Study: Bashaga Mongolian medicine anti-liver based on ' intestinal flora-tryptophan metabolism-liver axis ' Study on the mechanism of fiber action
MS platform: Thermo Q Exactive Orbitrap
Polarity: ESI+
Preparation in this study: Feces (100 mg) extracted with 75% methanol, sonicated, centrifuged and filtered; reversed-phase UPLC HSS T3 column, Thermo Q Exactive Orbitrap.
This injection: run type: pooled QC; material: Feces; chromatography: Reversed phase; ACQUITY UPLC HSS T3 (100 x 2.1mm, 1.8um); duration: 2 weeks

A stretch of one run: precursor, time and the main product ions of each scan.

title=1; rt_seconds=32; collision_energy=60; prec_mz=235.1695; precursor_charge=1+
mz,abundance
235.169,999
57.071,904
72.938,173
179.107,160
90.948,107
56.966,101
118.058,81
69.897,75
121.833,72
76.987,69
END

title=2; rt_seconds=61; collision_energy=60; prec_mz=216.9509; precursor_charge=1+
mz,abundance
134.999,999
162.994,971
190.989,488
153.010,453
116.989,143
200.973,87
144.983,69
86.993,67
136.000,67
163.995,65
105.004,57
END

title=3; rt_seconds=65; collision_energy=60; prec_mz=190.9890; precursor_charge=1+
mz,abundance
162.994,999
190.989,980
134.999,715
153.010,506
105.004,101
86.993,62
163.995,61
144.984,57
56.966,50
116.988,45
136.000,45
END

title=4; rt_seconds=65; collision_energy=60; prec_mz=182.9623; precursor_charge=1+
mz,abundance
72.938,999
56.943,874
113.964,859
134.999,741
162.994,540
105.034,528
131.975,499
153.009,409
90.948,362
95.050,303
105.004,195
86.993,127
159.969,118
136.000,108
END

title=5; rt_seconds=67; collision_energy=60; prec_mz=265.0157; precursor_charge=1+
mz,abundance
218.984,999
162.994,967
134.999,895
190.989,544
153.010,539
192.987,135
164.992,119
105.004,112
200.973,107
84.960,100
84.082,45
219.984,44
END

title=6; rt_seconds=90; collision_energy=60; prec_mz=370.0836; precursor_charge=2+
mz,abundance
85.029,999
132.959,587
97.029,390
69.034,376
84.081,374
277.001,360
174.969,298
234.990,252
144.958,239
72.938,202
216.979,195
337.021,191
57.034,162
90.948,159
END

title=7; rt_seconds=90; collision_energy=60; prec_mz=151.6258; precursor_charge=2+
mz,abundance
58.066,999
59.074,681
151.626,291
84.082,133
60.082,80
114.128,76
74.061,56
END

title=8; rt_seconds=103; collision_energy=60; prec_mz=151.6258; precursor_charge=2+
mz,abundance
58.066,999
59.074,632
92.901,270
151.626,247
72.938,138
84.082,127
90.948,118
60.082,88
56.943,73
74.061,58
104.964,58
114.128,56
122.974,47
67.055,42
END

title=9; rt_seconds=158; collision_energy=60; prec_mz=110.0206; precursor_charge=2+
mz,abundance
87.005,999
113.964,669
131.974,316
96.010,199
72.938,166
90.948,111
97.010,97
88.005,96
115.964,74
87.506,59
98.513,53
77.999,46
END

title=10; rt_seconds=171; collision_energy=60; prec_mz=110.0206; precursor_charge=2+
mz,abundance
87.005,999
113.964,718
131.975,286
96.010,272
72.938,183
90.948,96
87.506,46
END

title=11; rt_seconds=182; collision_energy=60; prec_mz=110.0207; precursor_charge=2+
mz,abundance
87.005,999
113.964,684
131.974,322
96.010,271
72.938,152
90.948,89
87.506,51
98.513,47
END

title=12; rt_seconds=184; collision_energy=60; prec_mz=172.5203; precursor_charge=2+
mz,abundance
72.938,999
148.977,934
71.930,930
148.040,675
125.961,545
107.951,524
89.941,482
130.967,453
113.964,441
162.055,434
55.935,389
92.050,379
90.904,297
68.943,279
END

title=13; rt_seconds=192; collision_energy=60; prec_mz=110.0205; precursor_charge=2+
mz,abundance
87.005,999
113.964,771
131.975,285
96.010,249
72.938,194
90.948,117
98.512,73
87.506,54
77.999,43
END

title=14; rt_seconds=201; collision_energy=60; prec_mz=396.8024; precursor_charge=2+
mz,abundance
114.092,999
96.081,206
69.071,168
79.055,127
113.108,77
209.165,74
72.082,56
115.095,53
END

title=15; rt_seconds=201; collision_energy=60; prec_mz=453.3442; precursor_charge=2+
mz,abundance
114.092,999
96.081,262
69.071,184
79.055,124
209.165,87
113.108,87
115.095,40
END

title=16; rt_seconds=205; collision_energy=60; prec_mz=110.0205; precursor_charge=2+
mz,abundance
87.005,999
113.964,612
131.974,296
96.010,262
72.938,112
98.512,74
90.948,69
END

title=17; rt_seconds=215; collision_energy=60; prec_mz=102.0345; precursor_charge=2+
mz,abundance
56.966,999
58.066,331
67.511,288
61.041,216
76.516,212
88.024,199
79.019,164
60.045,89
74.097,55
56.050,41
END

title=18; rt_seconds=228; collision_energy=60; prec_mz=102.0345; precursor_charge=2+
mz,abundance
56.966,999
58.066,380
61.041,318
76.516,261
67.511,227
88.024,174
60.045,134
79.019,131
74.061,65
74.097,45
END

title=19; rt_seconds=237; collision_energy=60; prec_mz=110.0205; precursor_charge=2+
mz,abundance
87.005,999
113.964,720
131.974,270
96.010,242
72.938,159
90.948,72
98.513,62
87.506,54
97.010,53
88.005,51
END

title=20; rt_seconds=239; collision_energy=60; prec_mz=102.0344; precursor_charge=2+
mz,abundance
56.966,999
61.040,579
58.066,466
60.045,313
67.511,211
88.024,205
76.516,196
79.019,133
74.097,88
END

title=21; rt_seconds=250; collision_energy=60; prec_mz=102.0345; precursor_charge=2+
mz,abundance
56.966,999
61.041,628
58.066,509
60.045,330
76.516,218
88.024,211
79.019,197
67.511,179
74.097,111
61.049,89
74.061,73
56.050,58
85.521,47
END

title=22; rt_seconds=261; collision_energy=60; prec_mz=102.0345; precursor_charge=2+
mz,abundance
56.966,999
61.041,613
58.066,374
60.045,332
67.511,316
76.516,232
88.024,226
79.019,192
61.049,99
74.097,78
74.061,59
56.050,58
57.071,42
92.305,41
END

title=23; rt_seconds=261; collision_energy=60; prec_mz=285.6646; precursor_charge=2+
mz,abundance
91.055,999
56.966,986
81.071,626
67.055,501
105.070,499
95.086,479
92.306,443
79.055,443
119.086,350
55.055,330
93.071,322
159.117,304
163.727,300
111.543,288
END

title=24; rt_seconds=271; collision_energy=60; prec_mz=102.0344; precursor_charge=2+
mz,abundance
56.966,999
61.041,795
58.066,571
60.045,457
67.511,290
88.024,266
76.516,223
79.019,196
74.061,129
61.049,105
74.097,96
56.050,64
END

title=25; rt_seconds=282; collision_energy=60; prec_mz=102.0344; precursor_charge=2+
mz,abundance
56.966,999
61.041,667
58.066,648
60.045,415
76.516,303
88.024,239
67.511,223
79.019,179
61.049,126
74.097,116
74.061,78
END

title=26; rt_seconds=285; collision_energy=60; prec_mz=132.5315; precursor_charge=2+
mz,abundance
98.008,999
89.003,939
117.960,789
100.511,326
118.968,273
135.970,229
88.005,149
115.965,139
97.010,133
109.516,97
59.931,88
90.001,87
98.509,82
107.013,82
END

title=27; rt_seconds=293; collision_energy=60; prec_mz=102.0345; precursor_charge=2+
mz,abundance
56.966,999
61.041,629
58.066,591
60.045,429
88.024,249
76.516,247
67.511,203
79.019,175
74.097,117
61.049,105
74.061,93
56.050,57
92.307,44
END

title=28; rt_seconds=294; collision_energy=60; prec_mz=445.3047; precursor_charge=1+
mz,abundance
445.304,999
91.055,50
181.096,38
153.100,37
105.070,36
81.071,36
95.086,31
267.212,27
107.086,27
95.050,26
93.070,26
143.085,25
306.674,25
67.055,25
END

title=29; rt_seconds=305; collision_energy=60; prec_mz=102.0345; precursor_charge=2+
mz,abundance
56.966,999
58.066,621
61.041,590
60.045,373
76.516,269
67.511,261
88.024,204
79.019,143
74.097,120
61.049,112
74.061,70
56.050,45
END

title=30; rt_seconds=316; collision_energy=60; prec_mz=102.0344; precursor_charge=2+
mz,abundance
56.966,999
61.041,558
58.066,550
60.045,409
88.024,229
76.516,208
67.511,208
79.019,160
61.049,127
74.097,99
74.061,98
56.050,65
END

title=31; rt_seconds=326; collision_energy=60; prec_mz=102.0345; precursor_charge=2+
mz,abundance
56.966,999
61.041,754
58.066,647
60.045,475
88.024,270
67.511,257
76.516,200
79.019,158
61.049,122
74.061,113
74.097,111
92.303,94
END

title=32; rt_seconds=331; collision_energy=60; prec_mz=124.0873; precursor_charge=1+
mz,abundance
124.087,999
96.045,393
60.959,115
80.050,106
94.891,77
END

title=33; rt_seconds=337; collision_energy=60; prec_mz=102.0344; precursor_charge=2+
mz,abundance
56.966,999
58.066,765
61.041,615
60.045,456
67.511,257
88.024,230
79.019,191
76.516,161
61.049,138
74.097,112
74.061,106
58.506,66
56.050,58
92.303,52
END

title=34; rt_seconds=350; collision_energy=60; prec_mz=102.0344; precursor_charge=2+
mz,abundance
56.966,999
58.066,901
61.041,673
60.045,503
67.511,266
88.024,222
76.516,186
79.019,178
74.097,172
61.049,162
74.061,70
56.050,62
END

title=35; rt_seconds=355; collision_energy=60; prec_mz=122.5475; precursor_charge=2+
mz,abundance
56.966,999
88.024,592
79.019,559
67.511,306
76.516,201
90.527,100
107.073,67
58.505,62
99.532,59
70.013,58
95.050,58
79.055,51
97.029,45
105.070,41
END

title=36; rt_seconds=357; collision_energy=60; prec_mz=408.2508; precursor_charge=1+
mz,abundance
57.071,999
91.055,959
166.902,849
79.055,797
318.069,770
183.005,755
168.942,745
360.291,719
215.765,707
67.055,677
END

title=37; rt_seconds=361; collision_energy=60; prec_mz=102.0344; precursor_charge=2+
mz,abundance
56.966,999
58.066,752
61.040,590
60.045,451
76.516,239
67.511,216
88.024,189
79.019,171
61.049,157
74.097,127
74.061,107
85.521,58
57.071,58
56.050,54
END

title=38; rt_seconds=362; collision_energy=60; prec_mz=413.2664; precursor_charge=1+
mz,abundance
413.266,999
93.070,31
301.810,24
81.071,24
91.055,24
297.223,23
226.068,22
89.971,20
389.380,19
109.065,18
END

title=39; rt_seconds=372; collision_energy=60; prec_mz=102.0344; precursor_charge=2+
mz,abundance
56.966,999
58.066,881
61.041,677
60.045,527
67.511,250
79.019,237
88.024,228
76.516,227
74.097,187
61.049,144
74.061,114
56.050,58
END

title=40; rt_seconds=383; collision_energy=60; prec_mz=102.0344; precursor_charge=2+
mz,abundance
58.066,999
56.966,900
61.041,745
60.045,589
67.511,277
76.516,227
61.049,226
88.024,216
79.019,195
74.097,146
74.061,114
END

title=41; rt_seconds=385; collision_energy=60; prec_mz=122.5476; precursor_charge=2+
mz,abundance
56.966,999
79.019,593
88.024,546
67.511,277
76.516,209
90.527,91
99.532,72
107.074,69
58.505,68
70.013,59
97.029,53
105.071,45
95.050,45
79.055,44
END

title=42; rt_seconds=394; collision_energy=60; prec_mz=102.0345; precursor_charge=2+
mz,abundance
58.066,999
56.966,892
61.041,699
60.045,540
88.024,188
76.516,185
67.511,182
79.019,178
74.097,169
61.049,167
74.061,93
56.050,61
92.304,55
84.082,44
END

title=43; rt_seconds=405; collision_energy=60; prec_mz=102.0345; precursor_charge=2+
mz,abundance
58.066,999
56.966,893
61.040,534
60.045,505
67.511,204
76.516,196
79.019,180
74.097,150
88.024,142
61.049,135
74.061,79
56.050,63
END

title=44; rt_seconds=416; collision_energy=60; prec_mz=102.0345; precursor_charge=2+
mz,abundance
58.066,999
56.966,754
61.041,620
60.045,501
79.019,171
88.024,163
74.097,148
61.049,142
67.511,107
76.516,102
74.061,85
END

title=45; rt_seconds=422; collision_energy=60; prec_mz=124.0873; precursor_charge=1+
mz,abundance
124.087,999
96.045,466
60.959,328
80.050,193
81.015,106
END

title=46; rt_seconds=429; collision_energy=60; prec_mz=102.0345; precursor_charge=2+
mz,abundance
58.066,999
56.966,628
61.041,533
60.045,492
74.097,181
67.511,175
76.516,161
61.049,155
88.024,109
79.019,107
74.061,80
92.306,55
56.050,53
END

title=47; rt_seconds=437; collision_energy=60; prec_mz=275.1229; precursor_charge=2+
mz,abundance
180.889,999
105.070,862
91.055,439
67.055,432
79.055,403
131.085,329
226.893,320
145.102,308
92.305,301
208.882,252
81.071,243
152.651,224
57.071,220
72.938,218
END

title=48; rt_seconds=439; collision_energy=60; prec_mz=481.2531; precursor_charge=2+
mz,abundance
188.925,999
268.891,909
313.274,819
213.956,728
269.982,702
93.070,485
105.071,363
119.086,274
92.307,267
81.071,264
306.907,259
362.932,250
195.946,247
92.302,225
END

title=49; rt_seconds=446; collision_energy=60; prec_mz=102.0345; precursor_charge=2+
mz,abundance
58.066,999
61.041,501
56.966,425
60.045,388
74.097,163
61.049,137
76.516,109
67.511,103
88.024,99
79.019,84
74.061,57
56.050,51
59.074,41
END

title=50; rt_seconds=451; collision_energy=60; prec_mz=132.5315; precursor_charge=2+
mz,abundance
89.003,999
98.008,956
117.960,730
100.511,371
118.968,263
135.970,242
115.965,164
88.005,134
97.010,130
109.516,101
107.013,98
90.001,81
59.931,80
99.006,76
END

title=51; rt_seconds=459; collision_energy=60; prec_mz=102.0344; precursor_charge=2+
mz,abundance
58.066,999
61.041,444
60.045,420
56.966,414
74.097,207
61.049,136
67.511,117
88.024,99
79.019,98
76.516,82
74.061,67
56.050,47
72.082,41
END

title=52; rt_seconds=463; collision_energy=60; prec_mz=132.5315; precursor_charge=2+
mz,abundance
89.003,999
98.008,994
117.960,775
100.511,374
135.970,266
118.968,247
115.964,158
88.005,142
97.010,130
109.516,122
107.013,94
90.001,81
59.931,79
89.503,76
END

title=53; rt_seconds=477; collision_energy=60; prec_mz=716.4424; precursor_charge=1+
mz,abundance
87.045,999
59.050,826
57.034,135
END

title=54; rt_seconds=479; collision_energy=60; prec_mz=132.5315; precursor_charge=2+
mz,abundance
89.003,999
98.008,933
117.960,703
100.510,370
118.968,228
135.970,211
97.010,154
115.964,146
88.005,133
109.516,112
107.013,88
59.931,76
98.509,72
97.512,71
END

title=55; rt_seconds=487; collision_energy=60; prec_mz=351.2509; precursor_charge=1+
mz,abundance
351.250,999
91.055,80
67.055,79
72.938,63
57.941,54
END

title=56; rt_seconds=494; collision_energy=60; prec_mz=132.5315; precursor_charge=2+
mz,abundance
89.003,999
98.008,972
117.960,710
100.511,357
135.970,227
118.968,227
88.005,143
115.965,141
97.010,123
109.516,105
107.013,93
59.931,81
89.504,73
90.001,69
END

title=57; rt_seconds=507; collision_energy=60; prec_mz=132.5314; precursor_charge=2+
mz,abundance
89.003,999
98.008,930
117.960,691
100.511,376
135.970,235
118.968,234
97.010,178
109.516,131
115.965,128
88.005,123
107.013,90
59.931,80
90.001,77
99.006,72
END

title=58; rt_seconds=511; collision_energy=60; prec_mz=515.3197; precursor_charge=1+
mz,abundance
515.320,999
334.243,37
162.122,31
60.045,29
END

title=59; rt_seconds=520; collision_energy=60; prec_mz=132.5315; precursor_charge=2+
mz,abundance
98.008,999
89.003,878
117.960,680
100.511,268
135.970,229
118.968,220
109.516,155
97.010,141
115.965,136
88.005,123
107.013,91
97.512,85
59.931,76
99.006,74
END

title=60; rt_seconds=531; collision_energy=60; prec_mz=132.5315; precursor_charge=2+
mz,abundance
89.003,999
98.008,967
117.960,748
100.511,389
118.968,261
135.970,227
88.005,146
115.965,144
109.516,130
97.010,109
107.013,91
59.931,78
89.504,77
99.006,75
END

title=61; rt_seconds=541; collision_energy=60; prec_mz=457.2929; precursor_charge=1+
mz,abundance
457.289,999
91.055,317
81.071,264
95.086,251
105.070,222
79.055,210
55.055,188
107.086,176
238.033,172
133.101,158
241.270,148
219.805,144
121.102,137
387.218,133
END

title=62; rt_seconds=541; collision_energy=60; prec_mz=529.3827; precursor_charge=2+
mz,abundance
89.060,999
133.086,426
87.045,277
177.112,153
85.102,107
92.306,107
124.081,48
END

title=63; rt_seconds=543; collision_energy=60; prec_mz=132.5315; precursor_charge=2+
mz,abundance
89.003,999
98.008,919
117.960,770
100.511,397
135.970,232
118.968,227
97.010,157
115.965,144
88.005,140
109.516,113
107.013,94
59.931,78
97.512,76
89.504,69
END

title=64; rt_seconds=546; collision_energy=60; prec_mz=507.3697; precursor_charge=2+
mz,abundance
89.060,999
133.086,420
73.029,252
71.086,163
85.102,143
87.045,133
177.112,127
92.304,77
102.068,43
73.066,41
END

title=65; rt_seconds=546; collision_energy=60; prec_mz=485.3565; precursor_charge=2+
mz,abundance
89.060,999
133.086,319
73.029,308
71.086,195
177.112,183
87.045,162
85.102,79
92.302,48
END

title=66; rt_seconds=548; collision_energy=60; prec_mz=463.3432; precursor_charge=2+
mz,abundance
89.060,999
133.086,400
73.029,337
71.086,217
87.045,163
177.112,144
85.102,106
73.066,78
80.055,77
92.306,63
END

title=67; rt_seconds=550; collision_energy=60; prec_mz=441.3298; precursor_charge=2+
mz,abundance
89.060,999
98.985,665
133.086,440
95.086,404
73.029,314
81.071,304
155.011,287
107.086,242
67.055,208
105.070,202
93.071,200
87.045,197
71.086,192
91.055,183
END

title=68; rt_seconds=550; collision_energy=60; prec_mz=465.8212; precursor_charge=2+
mz,abundance
89.060,999
92.306,291
71.086,280
133.086,280
657.365,166
569.312,144
177.113,133
69.071,127
118.066,122
188.071,118
146.060,116
221.138,95
525.284,95
81.071,91
END

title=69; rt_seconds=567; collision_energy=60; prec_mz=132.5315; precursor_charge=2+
mz,abundance
98.008,999
89.003,987
117.960,765
100.511,398
118.968,264
135.970,243
115.965,159
88.005,147
97.010,140
109.516,118
97.512,91
107.013,89
59.931,80
99.006,75
END

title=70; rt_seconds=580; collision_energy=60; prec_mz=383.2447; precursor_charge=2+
mz,abundance
67.055,999
81.071,746
95.086,476
55.055,371
131.000,366
79.055,333
140.985,270
69.071,259
91.055,222
116.985,221
93.070,217
143.001,213
109.102,181
128.985,147
END

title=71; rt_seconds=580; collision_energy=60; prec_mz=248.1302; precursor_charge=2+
mz,abundance
67.055,999
79.055,447
92.303,398
95.086,368
91.055,327
132.996,315
59.931,313
168.981,305
81.070,293
168.995,243
340.530,241
92.308,233
131.000,230
118.980,219
END

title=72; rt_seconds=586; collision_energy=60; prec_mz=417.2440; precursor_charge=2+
mz,abundance
146.097,999
59.050,918
87.045,534
319.218,375
180.128,348
232.151,183
91.055,158
165.091,147
204.138,138
130.065,135
423.262,132
144.081,127
158.097,126
132.081,116
END

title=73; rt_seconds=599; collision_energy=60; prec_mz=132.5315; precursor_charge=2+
mz,abundance
89.003,999
98.008,963
117.960,737
100.511,372
118.968,246
135.970,227
115.965,157
88.005,137
97.010,134
109.516,132
107.013,85
59.931,81
97.512,77
98.509,65
END

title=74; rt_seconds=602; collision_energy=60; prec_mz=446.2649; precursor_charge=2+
mz,abundance
146.097,999
180.128,625
87.045,449
319.217,350
232.152,212
130.066,183
204.138,133
203.130,126
180.630,120
144.081,119
118.066,112
423.265,102
91.054,97
131.073,62
END

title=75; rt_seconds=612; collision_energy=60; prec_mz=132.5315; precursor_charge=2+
mz,abundance
98.008,999
89.003,852
117.960,765
100.510,268
118.968,238
135.970,221
97.010,156
115.964,152
107.013,138
109.516,132
88.005,130
59.931,86
97.512,65
98.509,60
END

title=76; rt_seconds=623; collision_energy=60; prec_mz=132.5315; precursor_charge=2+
mz,abundance
98.008,999
89.003,817
117.960,765
100.511,287
118.968,242
135.970,203
97.010,147
115.965,146
109.516,131
107.013,122
88.005,109
97.512,92
98.509,68
99.006,62
END

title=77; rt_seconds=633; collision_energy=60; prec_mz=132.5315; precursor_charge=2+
mz,abundance
98.008,999
89.003,931
117.960,756
100.511,332
135.970,218
118.968,217
88.005,145
115.965,140
97.010,131
107.013,128
109.516,122
97.512,97
99.007,86
59.931,76
END

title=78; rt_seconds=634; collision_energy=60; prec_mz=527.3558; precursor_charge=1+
mz,abundance
527.356,999
87.045,49
73.029,30
455.885,27
217.061,26
59.050,25
100.107,21
61.073,19
57.071,19
END

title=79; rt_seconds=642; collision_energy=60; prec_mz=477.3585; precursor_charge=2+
mz,abundance
89.060,999
133.086,365
73.029,329
71.086,197
177.112,138
87.045,116
85.102,104
102.068,81
73.066,60
92.307,51
END

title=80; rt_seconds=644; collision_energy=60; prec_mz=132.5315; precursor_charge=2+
mz,abundance
98.008,999
89.003,850
117.960,832
100.510,286
118.968,264
135.970,229
115.965,180
97.010,168
109.516,146
107.013,131
88.005,116
59.931,86
99.006,80
97.512,80
END

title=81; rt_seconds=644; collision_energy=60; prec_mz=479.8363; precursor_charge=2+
mz,abundance
89.060,999
613.340,299
569.312,266
525.289,258
133.086,256
71.086,254
765.536,137
657.370,117
81.071,112
87.045,95
520.784,94
69.071,92
568.143,86
449.514,81
END

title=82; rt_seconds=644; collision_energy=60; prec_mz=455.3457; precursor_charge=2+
mz,abundance
89.060,999
133.086,465
73.029,323
71.086,272
87.045,148
85.102,124
177.112,115
73.066,67
END

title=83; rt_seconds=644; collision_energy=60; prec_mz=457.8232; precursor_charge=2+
mz,abundance
89.060,999
71.086,375
569.314,347
613.338,344
133.087,283
525.287,270
81.071,191
481.264,184
657.369,174
92.303,150
85.102,147
67.055,142
897.613,139
701.389,136
END

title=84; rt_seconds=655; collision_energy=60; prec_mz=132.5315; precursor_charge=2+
mz,abundance
98.008,999
89.003,900
117.960,739
100.511,322
118.968,235
135.970,224
97.010,155
115.965,152
109.516,136
88.005,131
107.013,112
59.931,84
97.512,83
98.509,77
END

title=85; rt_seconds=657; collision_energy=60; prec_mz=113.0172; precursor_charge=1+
mz,abundance
99.007,999
63.025,754
104.866,657
55.055,638
END

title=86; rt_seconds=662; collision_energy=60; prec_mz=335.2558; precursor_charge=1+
mz,abundance
335.255,999
246.901,43
68.924,37
59.899,33
END

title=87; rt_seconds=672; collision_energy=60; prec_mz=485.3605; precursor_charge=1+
mz,abundance
485.362,999
53.929,35
87.045,27
59.050,25
467.311,24
67.055,18
91.055,18
53.927,17
241.772,15
58.017,12
END

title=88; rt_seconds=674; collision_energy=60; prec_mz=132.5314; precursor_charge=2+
mz,abundance
98.008,999
89.003,957
117.960,758
100.511,350
118.968,243
135.970,240
97.010,158
115.965,151
88.005,138
109.516,130
107.013,94
97.512,92
59.931,78
90.001,74
END

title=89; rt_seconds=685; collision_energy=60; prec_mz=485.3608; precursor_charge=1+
mz,abundance
485.360,999
92.305,121
53.929,30
174.266,28
116.576,27
263.821,27
78.419,27
100.396,26
57.872,23
50.684,21
END

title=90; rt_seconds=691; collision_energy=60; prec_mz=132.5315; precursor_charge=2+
mz,abundance
98.008,999
89.003,958
117.960,731
100.511,334
118.968,250
135.970,216
115.965,163
97.010,150
88.005,142
109.516,136
107.013,105
59.931,99
90.001,77
97.513,61
END

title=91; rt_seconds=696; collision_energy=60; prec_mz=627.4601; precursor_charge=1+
mz,abundance
627.462,999
520.737,137
391.260,113
409.047,111
89.871,105
493.931,102
79.055,101
63.095,90
55.055,89
57.071,89
67.055,87
END
